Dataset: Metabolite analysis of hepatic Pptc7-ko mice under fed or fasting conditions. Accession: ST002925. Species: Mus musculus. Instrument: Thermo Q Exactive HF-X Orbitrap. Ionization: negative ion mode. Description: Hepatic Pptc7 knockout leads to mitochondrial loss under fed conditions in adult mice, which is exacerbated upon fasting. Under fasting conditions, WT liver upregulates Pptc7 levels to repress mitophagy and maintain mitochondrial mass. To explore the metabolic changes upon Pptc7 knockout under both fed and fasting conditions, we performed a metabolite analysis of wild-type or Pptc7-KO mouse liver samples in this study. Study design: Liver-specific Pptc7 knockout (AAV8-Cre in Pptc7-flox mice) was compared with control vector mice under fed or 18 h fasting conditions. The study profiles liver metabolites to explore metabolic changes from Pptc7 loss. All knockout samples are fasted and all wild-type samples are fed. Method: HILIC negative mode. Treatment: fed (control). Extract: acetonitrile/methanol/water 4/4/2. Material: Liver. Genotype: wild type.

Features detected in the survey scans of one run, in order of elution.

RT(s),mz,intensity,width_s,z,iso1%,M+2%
469,389.0373,7.4e5,7,-,-,-
469,220.7975,7.0e5,4,-,-,-
469,88.6365,6.1e5,4,-,-,-
469,175.0046,5.5e5,9,-,-,-
470,291.0569,2.2e6,6,1,17,16
470,185.0115,1.9e6,9,-,-,-
470,478.2932,1.7e6,3,1,17,-
470,584.3563,1.2e6,4,1,25,-
470,82.0286,1.0e6,7,-,-,-
470,612.3878,8.5e5,5,-,-,-
470,155.9510,5.4e5,6,-,-,-
470,225.1855,1.1e6,4,-,-,-
470,283.0408,1.0e6,6,-,-,-
470,146.9819,8.1e5,8,-,-,-
470,476.2777,6.7e5,5,-,-,-
471,227.2011,2.7e6,3,1,10,-
471,171.0143,1.6e6,12,-,-,-
471,231.0355,1.9e6,12,-,-,-
471,212.8341,1.9e6,20,-,-,-
471,223.1698,5.7e5,4,-,-,-
472,262.9893,1.9e6,11,-,-,-
472,508.3405,1.5e6,4,1,28,-
472,506.3247,7.0e5,4,1,41,-
472,582.3774,4.5e6,4,1,32,9
472,452.2778,4.1e6,4,1,23,-
472,89.0791,3.1e6,5,-,-,-
472,140.9073,1.5e6,6,-,-,-
473,761.5812,2.9e6,3,1,44,8
473,580.3619,2.1e6,4,1,34,-
473,504.3093,1.6e6,5,1,30,-
473,687.5432,9.7e5,3,1,25,-
473,203.8682,7.3e5,22,-,-,-
473,89.0771,3.0e6,3,-,-,-
473,619.2886,1.1e6,3,1,31,-
473,283.0779,6.0e5,7,-,-,-
474,85.0032,1.6e6,2,-,-,-
474,114.0298,1.6e6,5,-,-,-
474,97.0032,1.3e6,5,-,-,-
474,232.9790,6.0e5,6,-,-,-
474,141.1233,1.4e6,5,-,-,-
474,199.1696,1.2e6,5,1,11,-
474,220.0318,1.2e6,4,-,-,-
474,147.9455,8.6e5,6,-,-,-
474,239.0393,8.1e5,5,-,-,-
475,143.9904,2.7e6,8,-,-,-
475,197.9625,1.2e6,8,-,-,-
475,636.3486,6.6e5,3,1,32,-
475,552.3307,5.9e5,3,-,-,-
475,317.9762,7.4e5,7,-,-,-
476,141.0477,6.6e5,7,-,-,-
476,141.1264,6.3e5,7,-,-,-
477,223.0194,3.9e6,9,-,-,-
477,170.9960,3.1e6,5,-,-,-
477,626.3461,2.6e6,3,1,34,9
477,127.8962,2.3e6,32,-,-,-
477,157.8711,1.7e6,29,-,-,-
477,305.0227,1.1e6,8,1,14,-
477,265.1571,7.9e5,3,-,-,-
477,552.3090,6.0e5,3,-,-,-
477,602.3461,4.6e6,3,1,33,-
477,299.0058,2.0e6,8,1,10,-
477,203.0224,1.6e6,9,-,-,-
477,313.9306,1.6e6,4,-,-,-
477,232.9241,1.4e6,8,-,-,-
477,127.0002,1.2e6,10,-,-,-
477,528.3091,1.2e6,3,1,28,-
477,283.0281,1.2e6,7,1,18,-
477,184.0094,6.7e5,10,-,-,-
478,235.9532,3.4e6,7,-,-,-
478,223.7977,2.8e6,4,-,-,-
478,286.9116,1.5e6,3,-,-,-
478,130.9911,8.7e5,6,-,-,-
478,141.1232,7.7e5,3,-,-,-
478,288.9088,6.1e5,2,-,-,-
478,243.8988,4.8e6,3,-,-,-
478,189.8609,3.9e6,2,-,-,-
478,82.9531,3.7e6,7,-,-,-
478,171.8307,3.0e6,3,-,-,-
478,216.8797,2.8e6,2,-,-,-
478,144.8654,2.7e6,2,-,-,-
478,217.8776,2.3e6,2,-,-,-
478,221.7999,2.1e6,4,-,-,-
478,146.8624,1.9e6,2,-,-,-
478,225.7954,1.6e6,5,-,-,-
478,218.8759,1.5e6,2,-,-,-
478,187.8602,1.5e6,3,-,-,-
478,245.8944,1.4e6,3,-,-,-
478,194.8526,1.3e6,2,-,-,-
478,244.8966,9.9e5,3,-,-,-
478,170.8324,8.2e5,3,-,-,-
478,225.9258,6.5e5,2,-,-,-
478,168.8353,5.7e5,3,-,-,-
479,191.8573,2.9e6,2,-,-,-
479,127.8963,2.8e6,3,-,-,-
479,162.8413,2.7e6,4,-,-,-
479,94.9239,2.2e6,2,-,-,-
479,135.9700,1.8e6,6,-,-,-
479,202.0254,1.3e6,9,-,-,-
479,172.8417,1.0e6,2,-,-,-
479,174.8386,9.7e5,2,-,-,-
479,193.8534,9.5e5,2,-,-,-
479,173.8279,8.7e5,3,-,-,-
479,604.3599,8.7e5,4,-,-,-
479,186.9239,4.0e6,3,-,-,-
479,258.0551,3.0e6,3,1,11,-
479,201.8014,2.1e6,4,-,-,-
479,580.3620,2.0e6,3,1,27,-
479,193.8149,1.1e6,3,-,-,-
479,206.9741,1.0e6,3,-,-,-
479,506.3251,7.5e5,3,-,-,-
479,215.0230,6.8e5,3,-,-,-
479,213.9505,6.3e5,2,-,-,-
479,417.1187,5.8e5,3,-,-,-
479,183.9265,5.6e5,2,-,-,-
480,215.0321,3.5e6,5,-,-,-
480,159.9045,3.2e6,3,-,-,-
480,135.8938,2.8e6,3,-,-,-
480,118.9684,2.2e6,3,-,-,-
480,261.0546,2.0e6,2,-,-,-
480,158.8458,1.7e6,5,-,-,-
480,132.8992,1.2e6,3,-,-,-
480,217.0291,1.1e6,5,-,-,-
480,166.8350,1.1e6,4,-,-,-
480,224.0671,1.0e6,3,-,-,-
480,137.8908,9.2e5,3,-,-,-
480,256.0588,7.5e5,3,-,-,-
480,175.0241,7.3e5,5,-,-,-
480,619.2883,5.6e5,6,-,-,-
480,192.9578,2.4e6,9,-,-,-
480,128.8911,2.2e6,3,-,-,-
480,94.9893,9.1e5,2,-,-,-
480,152.8828,6.5e5,7,-,-,-
481,504.3093,2.8e6,3,1,23,-
481,554.3017,4.7e6,3,1,27,29
481,118.9685,2.2e6,4,-,-,-
482,128.8911,2.3e6,5,1,17,-
482,146.8657,1.6e6,6,-,-,-
482,110.8979,1.1e6,6,-,-,-
482,152.9356,7.0e5,7,-,-,-
482,89.0787,6.0e5,9,-,-,-
482,154.9328,5.9e5,7,-,-,-
483,130.8882,2.9e6,6,-,-,-
483,96.9210,1.8e6,7,-,-,-
483,144.8687,1.7e6,6,-,-,-
483,168.9133,1.3e6,7,-,-,-
483,144.0656,1.2e6,5,-,-,-
483,132.8852,1.2e6,6,1,11,-
483,170.9103,8.9e5,7,-,-,-
483,125.0000,7.4e5,5,-,-,-
483,626.3460,5.9e5,3,1,28,-
483,150.8857,5.8e5,7,-,-,-
483,158.9090,5.0e6,5,-,-,-
483,94.9894,3.2e6,4,-,-,-
483,112.9214,2.8e6,4,-,-,-
483,602.3018,1.3e6,3,1,39,33
483,88.9690,1.2e6,3,-,-,-
483,160.9066,1.1e6,6,-,-,-
483,145.0496,1.1e6,4,-,-,-
483,114.9195,9.7e5,5,-,-,-
483,187.0968,8.9e5,4,-,-,-
483,171.0766,8.5e5,4,-,-,-
483,552.3091,6.7e5,3,1,31,-
483,173.0810,6.5e5,5,-,-,-
484,117.0183,2.6e6,4,-,-,-
484,96.9865,1.2e6,5,-,-,-
484,131.0340,1.1e6,4,-,-,-
484,139.8960,1.1e6,5,-,-,-
484,528.3091,9.8e5,3,1,35,-
484,286.9116,3.3e6,6,-,-,-
484,209.9336,2.6e6,5,-,-,-
484,578.3021,2.1e6,3,1,26,26
484,288.9086,1.6e6,6,-,-,-
484,108.9009,1.5e6,6,-,-,-
484,602.3459,8.7e5,4,1,38,-
484,116.0342,7.8e5,6,-,-,-
484,212.9275,7.6e5,5,-,-,-
484,194.9052,5.4e5,10,-,-,-
485,145.0608,2.3e6,5,-,-,-
485,176.9802,1.2e6,9,1,13,46
485,211.9293,1.1e6,11,-,-,-
485,287.9111,5.8e5,7,-,-,-
485,119.9459,4.1e6,10,-,-,-
485,138.8591,3.3e6,8,-,-,-
485,164.8385,2.6e6,2,-,-,-
485,556.3183,2.3e6,3,-,-,-
485,166.8350,1.7e6,2,-,-,-
485,121.9430,1.5e6,12,-,-,-
485,317.0510,9.4e5,3,-,-,-
485,194.9550,9.3e5,9,-,-,-
485,233.0298,7.7e5,40,-,-,-
485,168.8313,7.5e5,2,-,-,-
485,166.0170,7.5e5,10,-,-,-
485,165.9051,6.2e5,9,-,-,-
486,71.0127,5.3e6,4,-,-,-
486,226.0118,5.1e6,5,-,-,-
486,258.0551,5.0e6,2,1,8,-
486,135.8937,4.2e6,3,-,-,-
486,153.8676,4.1e6,3,-,-,-
486,84.9501,4.0e6,4,-,-,-
486,261.0546,3.3e6,2,-,-,-
486,155.8647,2.8e6,3,-,-,-
486,145.0132,2.6e6,3,-,-,-
486,254.0796,2.3e6,2,-,-,-
486,201.8013,2.2e6,3,-,-,-
486,554.3026,2.1e6,3,1,37,26
486,506.3254,2.1e6,3,1,26,-
486,135.9700,2.0e6,21,-,-,-
486,191.0189,1.9e6,3,-,-,-
486,228.0086,1.8e6,4,-,-,-
486,189.8609,1.6e6,2,-,-,-
486,224.0671,1.6e6,2,-,-,-
486,83.0127,1.6e6,3,-,-,-
486,335.1345,1.5e6,2,-,-,-
486,256.0589,1.5e6,2,-,-,-
486,137.8909,1.4e6,3,-,-,-
486,124.9870,1.4e6,6,-,-,-
486,191.8574,1.3e6,2,-,-,-
486,85.0284,1.2e6,4,-,-,-
486,193.8148,1.2e6,2,-,-,-
486,163.9073,1.0e6,6,-,-,-
486,137.9855,1.0e6,2,-,-,-
486,294.0317,9.5e5,2,-,-,-
486,88.0393,9.0e5,20,-,-,-
486,115.0026,8.6e5,5,-,-,-
486,146.0812,8.3e5,2,-,-,-
486,226.7740,8.1e5,3,-,-,-
486,303.0719,7.9e5,2,-,-,-
486,193.8533,7.8e5,2,-,-,-
486,256.0767,6.9e5,2,-,-,-
486,190.0349,6.7e5,6,-,-,-
486,241.1077,6.2e5,3,-,-,-
486,274.0928,6.0e5,2,-,-,-
486,147.0289,5.9e5,4,-,-,-
486,259.8158,4.9e6,2,-,-,-
486,192.8555,4.6e6,3,-,-,-
486,580.3620,4.1e6,3,1,26,-
486,172.8415,1.7e6,2,-,-,-
486,116.0243,1.6e6,5,-,-,-
486,174.8386,1.5e6,2,-,-,-
486,173.8279,1.4e6,3,-,-,-
486,258.8187,1.0e6,2,-,-,-
486,281.0986,9.8e5,4,-,-,-
486,253.8263,9.6e5,2,-,-,-
486,146.8624,8.7e5,3,-,-,-
486,194.8524,8.3e5,2,-,-,-
486,170.8323,7.9e5,2,-,-,-
486,96.9687,7.0e5,3,-,-,-
486,243.8988,6.7e5,4,-,-,-
486,140.9850,6.2e5,3,-,-,-
486,283.0778,6.1e5,4,-,-,-
487,504.3092,4.7e6,3,1,26,-
487,235.9532,4.3e6,60,-,-,-
487,223.7977,3.6e6,6,1,22,60
487,221.7999,2.5e6,6,-,-,-
487,144.8653,1.3e6,3,-,-,-
487,187.8602,9.4e5,3,-,-,-
487,217.8775,9.0e5,2,-,-,-
487,568.3618,7.5e5,3,-,-,-
487,227.7928,5.6e5,5,-,-,-
487,158.8699,5.5e5,3,-,-,-
487,530.3017,3.5e6,5,1,33,32
487,130.9911,8.8e5,8,-,-,-
487,178.8144,5.5e5,10,-,-,-
488,94.9795,2.8e6,4,-,-,-
488,119.9460,2.6e6,7,-,-,-
488,636.3493,1.4e6,3,1,36,-
488,557.3210,1.3e6,5,1,19,-
488,116.9275,1.1e6,12,-,-,-
488,171.0266,1.1e6,10,-,-,-
488,599.3197,8.8e5,3,1,30,-
488,537.3308,8.0e5,3,1,40,-
488,292.9441,6.8e5,8,-,-,-
488,552.3304,1.5e6,3,1,28,-
488,540.3304,6.7e5,3,1,29,-
488,478.2934,6.3e5,3,-,-,-
489,158.9381,1.3e6,12,-,-,-
489,148.9055,9.1e5,3,-,-,-
489,141.0458,7.7e5,8,-,-,-
489,157.8711,2.4e6,36,-,-,-
489,201.1125,9.2e5,7,-,-,-
489,162.9815,7.0e5,37,-,-,-
489,159.8685,6.7e5,25,-,-,-
489,158.9880,5.7e5,69,-,-,-
489,174.0011,5.7e5,15,-,-,-
490,140.9075,2.3e6,6,-,-,-
490,141.1262,1.3e6,2,-,-,-
490,146.8495,1.1e6,7,-,-,-
490,147.0823,5.9e5,2,-,-,-
490,169.9279,5.9e5,56,-,-,-
490,89.0787,5.7e5,2,-,-,-
491,155.8732,4.3e6,37,-,-,-
491,246.0743,1.9e6,7,1,12,-
491,147.0440,8.9e5,7,-,-,-
491,290.9448,8.3e5,9,1,17,-
491,178.8796,6.3e5,27,-,-,-
492,116.9714,1.1e6,10,-,-,-
493,98.9480,1.2e6,12,-,-,-
493,130.0499,5.7e5,16,-,-,-
493,214.8321,1.8e6,35,1,7,-
495,99.0077,1.5e6,6,-,-,-
495,90.0267,1.3e6,59,-,-,-
495,140.9858,8.8e5,12,-,-,-
495,147.9455,1.1e6,13,-,-,-
495,126.9041,6.8e5,7,-,-,-
495,205.8665,6.6e5,27,-,-,-
496,110.9747,2.4e6,3,-,-,-
497,146.9074,3.4e6,38,1,3,45
497,116.0244,2.3e6,15,-,-,-
497,524.2989,6.8e5,4,1,29,-
499,115.0753,9.7e5,2,-,-,-
499,203.8683,7.9e5,27,-,-,-
499,216.8298,7.4e5,36,-,-,-
500,212.8341,1.7e6,35,-,-,-
500,194.0675,6.2e5,6,-,-,-
501,140.9843,7.6e5,7,-,-,-
501,391.9079,5.6e5,21,-,-,-
502,99.0076,1.9e6,3,1,6,-
502,187.0968,6.3e5,4,-,-,-
503,288.0763,1.3e6,6,-,-,-
503,226.0747,8.8e5,6,-,-,-
503,130.9562,6.4e5,8,-,-,-
503,272.0988,5.9e5,6,1,17,-
503,99.0077,1.8e6,6,-,-,-
503,111.0077,1.4e6,26,-,-,-
503,126.9041,7.3e5,3,-,-,-
503,215.0643,6.5e5,6,-,-,-
503,283.1636,5.7e5,4,-,-,-
503,141.1266,5.7e5,7,-,-,-
504,84.9501,1.4e6,11,-,-,-
505,313.9307,2.3e6,60,-,-,-
505,124.0005,1.1e6,36,-,-,-
506,98.9480,9.2e5,32,-,-,-
509,140.9842,6.7e5,3,-,-,-
510,148.9056,1.2e6,14,-,-,-
510,116.0244,2.1e6,25,1,9,-
510,99.0077,1.4e6,7,-,-,-
511,84.9501,1.3e6,5,-,-,-
511,116.0495,8.9e5,5,-,-,-
512,296.6167,4.1e6,3,2,34,-
512,68.0130,1.3e6,12,-,-,-
512,594.2412,1.3e6,6,1,31,-
512,285.0853,1.2e6,5,1,18,-
512,282.0841,1.8e6,6,1,11,-
513,126.9040,5.8e5,3,-,-,-
514,141.1232,1.7e6,6,-,-,-
514,147.0791,8.8e5,6,-,-,-
515,212.0898,3.2e6,6,1,9,-
515,129.0183,1.2e6,3,-,-,-
515,288.0763,1.1e6,5,1,10,-
515,146.8491,1.1e6,6,-,-,-
515,129.9899,6.9e5,5,-,-,-
515,141.1268,6.7e5,8,-,-,-
516,85.0032,1.2e6,11,-,-,-
517,147.9620,7.3e5,56,-,-,-
518,102.0186,6.9e5,55,-,-,-
518,218.9578,6.0e5,38,-,-,-
518,167.9308,1.7e6,56,-,-,-
518,234.9754,1.3e6,60,-,-,-
518,148.9055,9.7e5,3,-,-,-
518,317.9763,9.3e5,30,-,-,-
520,121.0284,5.6e5,61,-,-,-
520,148.9692,1.3e6,57,-,-,-
521,148.9055,9.8e5,3,-,-,-
521,140.9843,7.7e5,6,-,-,-
521,99.0077,1.1e6,5,-,-,-
521,124.0006,9.1e5,28,-,-,-
523,127.0002,2.9e6,36,-,-,-
523,129.0184,1.0e6,8,-,-,-
524,85.0033,1.1e6,5,-,-,-
524,141.0464,8.7e5,22,-,-,-
524,199.0370,6.5e5,6,-,-,-
524,99.0077,1.1e6,3,-,-,-
526,120.0373,1.4e6,47,-,-,-
526,116.9334,1.4e6,2,-,-,-
527,119.9460,1.2e6,20,-,-,-
528,184.0094,7.9e5,68,1,17,-
528,189.0397,7.2e5,3,-,-,-
529,129.0183,1.2e6,16,-,-,-
529,68.0131,1.2e6,86,-,-,-
529,84.9501,1.2e6,8,-,-,-
529,85.0033,1.0e6,3,-,-,-
529,148.9055,8.1e5,8,-,-,-
529,141.1268,8.1e5,5,-,-,-
529,305.0227,1.5e6,47,-,-,-
529,116.9334,1.2e6,22,-,-,-
530,131.0340,7.0e5,19,-,-,-
532,99.0077,1.3e6,7,-,-,-
532,140.9855,1.0e6,6,-,-,-
532,148.9055,7.3e5,4,-,-,-
532,143.9904,3.2e6,65,-,-,-
532,253.0310,1.7e6,37,-,-,-
532,143.0201,1.5e6,72,-,-,-
532,230.0463,1.5e6,6,1,8,-
532,87.0441,1.3e6,4,-,-,-
532,84.9501,1.3e6,3,-,-,-
533,203.0224,2.9e6,59,-,-,-
533,181.0710,2.6e6,13,1,9,-
533,272.0620,1.1e6,12,1,11,-
534,116.0244,2.0e6,10,-,-,-
534,85.0033,1.1e6,12,-,-,-
